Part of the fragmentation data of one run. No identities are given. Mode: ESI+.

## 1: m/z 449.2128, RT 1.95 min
104.0537:565 116.0720:654 130.0878:678 131.0899:77 141.0675:243 157.0989:320 159.0779:81 175.1099:814 176.1125:65 185.0946:999 186.0974:122 199.1098:67 203.1045:446 204.1075:65 205.1037:111 244.1163:81 247.1138:352 316.1379:135

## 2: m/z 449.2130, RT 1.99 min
104.0543:429 116.0718:529 130.0881:523 131.0882:56 141.0671:232 157.0993:257 167.0828:69 173.1304:73 175.1100:709 176.1123:78 185.0940:999 186.0974:96 199.1108:76 203.1057:406 205.1021:89 244.1150:63 247.1139:333 316.1381:128

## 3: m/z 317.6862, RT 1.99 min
70.0667:141 84.0825:207 91.0556:127 119.0505:207 129.1036:931 130.0511:164 130.1072:77 136.0771:999 147.0446:91 147.0774:194 171.1010:104 210.1628:135 227.1056:225 244.1324:306 247.1478:75 256.1682:130 275.1427:71 292.1690:91

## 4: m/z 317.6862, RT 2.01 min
70.0672:174 84.0462:77 84.0825:236 91.0558:191 119.0508:221 129.1039:921 130.0513:260 136.0773:999 137.0806:93 147.0461:125 147.0775:245 210.1618:108 227.1055:235 244.1328:248 247.1483:74 256.1691:128 275.1429:71 292.1696:90

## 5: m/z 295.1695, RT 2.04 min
91.0559:123 119.0507:181 136.0773:999 137.0806:80

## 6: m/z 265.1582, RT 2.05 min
70.0672:37 72.0825:298 103.0552:70 116.0724:72 120.0824:999 121.0861:59 131.0495:33 166.0878:207

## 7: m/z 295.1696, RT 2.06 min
91.0561:128 119.0508:189 136.0774:999 137.0806:75

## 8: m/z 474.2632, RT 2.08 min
72.0824:163 86.0987:119 102.0570:229 132.1036:133 141.1037:221 166.0887:267 187.1109:456 200.1420:215 201.1262:901 212.0938:522 226.0848:258 229.1217:999 230.1236:186 244.0947:135 246.1483:362 294.1479:353 343.1668:122 344.1495:305

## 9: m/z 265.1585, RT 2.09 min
72.0830:336 103.0556:59 116.0728:50 120.0824:999 121.0857:65 131.0509:31 166.0886:140

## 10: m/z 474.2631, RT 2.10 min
72.0826:113 102.0560:148 132.1046:143 141.1044:125 166.0878:216 187.1110:404 199.0748:103 200.1413:175 201.1259:727 212.0954:449 226.0851:155 229.1214:999 230.1279:102 244.0962:159 246.1489:356 294.1481:269 343.1691:119 344.1509:232

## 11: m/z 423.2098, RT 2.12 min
102.0574:287 129.1043:487 130.0887:423 147.1142:248 150.0936:745 172.1101:527 181.0639:498 189.0888:303 198.1148:377 199.0735:505 216.1258:999 217.0847:541 227.0702:311 241.1239:235 245.0799:357 343.1702:848 391.1944:248 405.2152:700

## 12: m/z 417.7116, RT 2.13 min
84.0466:267 86.0983:363 104.0546:321 129.1050:273 130.0877:625 136.0785:242 147.1146:999 154.0995:645 155.0842:617 172.1104:498 175.0920:253 182.0943:490 199.1841:253 201.1259:238 260.2018:402 285.1958:359 376.1230:242 415.3082:924

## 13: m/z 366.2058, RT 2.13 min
84.0460:210 84.0829:223 86.0983:153 102.0563:158 129.1039:999 132.1035:181 195.1156:108 197.1322:98 210.1634:145 222.1267:159 226.0860:77 240.1372:551 256.1696:92 258.1487:79 309.1615:103 321.1965:198 339.2062:241 357.2191:109

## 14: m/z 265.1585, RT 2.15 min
70.0670:42 72.0828:148 84.0811:39 86.0983:40 103.0554:102 104.0567:20 116.0721:112 120.0828:999 121.0847:85 129.1040:31 131.0510:28 166.0886:78 244.1704:21

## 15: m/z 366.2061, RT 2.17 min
84.0464:250 84.0828:246 86.0982:207 102.0564:175 129.1040:999 130.1069:83 132.1037:162 139.0883:66 195.1160:104 197.1313:91 210.1630:138 222.1274:123 240.1374:459 256.1697:66 309.1606:74 321.1965:165 339.2084:155 357.2187:74

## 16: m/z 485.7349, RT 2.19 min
70.0677:402 115.0884:534 148.0634:476 218.0963:566 226.1210:541 236.1074:375 244.1318:357 254.1162:783 258.1115:378 259.1009:332 341.1881:330 356.1492:882 373.1773:432 392.1628:432 401.1658:637 431.1759:612 449.1834:999 467.1936:378

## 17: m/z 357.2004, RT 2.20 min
83.0619:107 86.0983:176 101.0710:92 110.0722:170 129.0689:125 129.1051:200 132.1026:118 138.0936:338 155.1202:190 156.0784:103 182.1308:749 183.1151:999 200.1423:337 210.1238:183 240.1412:84 268.1169:120 291.1209:84 341.2252:85

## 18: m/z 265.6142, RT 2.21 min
70.0667:66 84.0823:36 86.0982:51 103.0554:122 116.0722:278 120.0825:999 121.0855:112 129.1050:40

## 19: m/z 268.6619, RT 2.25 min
84.0470:79 84.0829:576 85.0874:34 86.0980:266 87.1019:26 102.0573:35 111.0948:31 120.0817:164 129.1044:999 130.0865:32 130.1077:70 139.0896:35 144.1012:33 147.1163:23 195.1161:32 222.1283:26 240.1395:46 258.1845:25

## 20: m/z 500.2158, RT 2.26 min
70.0672:77 86.0985:39 127.0884:320 129.1033:47 133.0622:67 147.1145:63 155.0840:525 156.0869:61 175.1216:38 177.0353:38 213.0898:140 230.1170:999 231.0494:51 231.1200:163 240.1748:38 260.1994:43 478.2528:43 488.2535:39

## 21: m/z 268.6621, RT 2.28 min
69.0715:21 84.0466:75 84.0828:590 85.0853:30 86.0984:212 102.0578:26 111.0933:21 120.0826:182 129.1040:999 130.0907:26 130.1070:59 139.0892:35 147.1152:22 222.1261:24 240.1374:48

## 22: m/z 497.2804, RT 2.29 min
70.0672:61 127.0886:283 128.0910:21 133.0625:57 155.0837:474 156.0869:48 213.0906:132 230.1169:999 231.1201:124 240.1735:41 250.1588:24 268.1692:31 488.2560:30

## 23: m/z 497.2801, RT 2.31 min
70.0677:68 127.0884:281 128.0921:26 129.1052:22 133.0630:77 152.0831:36 155.0837:480 156.0869:48 213.0903:141 230.1170:999 231.1200:115 240.1747:37 250.1588:33 268.1694:33 488.2553:64

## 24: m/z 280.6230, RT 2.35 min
86.0992:67 110.0732:999 115.0554:118 120.0815:93 122.0720:91 130.0676:286 131.0719:81 132.0827:339 142.0668:66 144.0833:212 156.0794:762 159.0930:403 160.0817:93 169.0762:62 170.0625:278 183.0963:64 187.0896:58 269.1047:68

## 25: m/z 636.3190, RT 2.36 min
150.0935:300 180.1048:324 216.1264:567 243.1380:263 264.1383:350 292.1341:579 294.1494:269 304.1339:278 322.1458:366 421.1790:417 451.1903:261 535.2501:221 547.2491:239 552.2752:999 553.2786:314 564.2762:362 582.2865:830 583.2883:294

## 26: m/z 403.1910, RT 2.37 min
84.0821:55 103.0550:47 110.0731:103 120.0820:999 121.0861:108 128.0722:48 129.1037:88 130.0880:55 147.1151:46 157.0617:44 161.1314:62 225.1264:90 258.1848:64 266.1281:65 267.1512:62 323.1515:51 340.1561:83 345.1659:42

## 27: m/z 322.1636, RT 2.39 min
84.0827:79 103.0562:111 120.0828:999 121.0857:94 129.1042:104 130.0881:104 147.1151:78 157.0633:44 175.0746:22 262.1436:54

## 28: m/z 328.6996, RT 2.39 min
70.0673:181 84.0831:70 86.0982:175 104.0548:235 126.0581:69 127.0894:97 129.1039:183 130.0717:170 130.0872:167 147.1149:347 157.1358:110 173.1320:63 175.0931:235 203.0875:72 226.1585:135 240.1748:114 244.1697:999 245.1723:116

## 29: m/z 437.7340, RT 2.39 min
104.0546:168 125.0728:142 129.1039:177 130.0878:129 147.1149:246 153.0681:318 157.0997:134 157.1361:212 159.0612:265 170.0953:539 195.0798:141 216.1374:119 218.0990:281 234.1490:548 246.0948:156 283.0800:271 331.2033:999 332.2063:180

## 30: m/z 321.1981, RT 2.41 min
70.0674:130 84.0828:383 86.0985:43 110.0732:999 111.0759:60 120.0827:260 129.1043:59 166.0642:221 176.1214:53 178.1371:125 190.1363:44 197.1681:54 223.1585:99 233.1436:59 234.1280:114 235.1239:88 251.1547:123 263.1430:165

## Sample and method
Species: Mus musculus
MS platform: impact
Preparation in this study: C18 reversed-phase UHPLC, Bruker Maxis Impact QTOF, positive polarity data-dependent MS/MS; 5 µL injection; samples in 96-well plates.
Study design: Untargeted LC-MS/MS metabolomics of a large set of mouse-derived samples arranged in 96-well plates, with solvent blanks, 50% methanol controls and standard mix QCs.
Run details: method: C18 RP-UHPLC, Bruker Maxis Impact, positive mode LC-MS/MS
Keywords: GNPS, Metabolomics, mus musculus
